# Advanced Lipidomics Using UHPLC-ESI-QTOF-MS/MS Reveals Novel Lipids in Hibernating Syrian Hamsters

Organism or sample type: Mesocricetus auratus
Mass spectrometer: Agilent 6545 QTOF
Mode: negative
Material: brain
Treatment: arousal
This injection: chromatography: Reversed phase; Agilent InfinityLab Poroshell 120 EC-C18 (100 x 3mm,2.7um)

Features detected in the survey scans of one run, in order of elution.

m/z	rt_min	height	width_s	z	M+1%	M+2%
905.517	5.34	9.8e2	4	1	50	-
764.522	5.34	2.9e3	5	1	46	-
485.362	5.34	1.3e3	5	-	-	-
938.484	5.35	5.0e3	4	2	86	-
774.527	5.35	2.9e3	15	-	-	-
1020.487	5.35	1.3e3	4	2	94	-
949.475	5.37	2.0e3	5	2	106	-
397.367	5.37	1.0e3	23	-	-	-
754.505	5.39	1.8e3	7	-	-	-
752.495	5.39	1.3e3	8	1	64	-
470.278	5.39	5.0e3	124	-	-	-
758.533	5.39	3.3e3	10	1	52	19
171.065	5.39	2.1e3	40	-	-	-
796.513	5.39	2.0e3	5	1	42	-
794.509	5.39	1.6e3	4	1	51	-
1051.474	5.40	2.1e3	10	2	96	-
425.363	5.41	4.4e3	46	-	-	-
999.482	5.41	3.9e3	9	2	104	-
571.414	5.41	3.8e3	4	1	44	13
767.486	5.41	3.3e3	3	1	47	28
969.471	5.41	2.7e3	10	-	-	-
1542.850	5.41	2.6e3	5	1	76	45
1040.482	5.41	2.2e3	9	2	97	-
634.409	5.41	2.0e3	5	1	43	-
657.430	5.41	1.7e3	4	1	44	-
1062.466	5.41	1.5e3	6	2	94	-
755.510	5.41	1.2e3	6	-	-	-
707.509	5.41	1.1e3	5	1	49	-
800.934	5.43	1.1e3	5	2	93	-
471.334	5.44	1.4e3	122	-	-	-
941.003	5.45	4.9e3	169	-	-	-
872.563	5.45	9.4e2	4	-	-	-
597.430	5.46	4.2e3	5	1	39	16
660.425	5.46	2.5e3	5	1	42	-
901.544	5.46	1.1e3	4	1	52	-
683.446	5.47	2.0e3	5	1	40	-
131.034	5.47	1.4e3	22	-	-	-
742.538	5.48	1.6e3	6	1	67	-
633.407	5.48	1.0e3	4	-	-	-
969.973	5.49	2.8e3	10	-	-	-
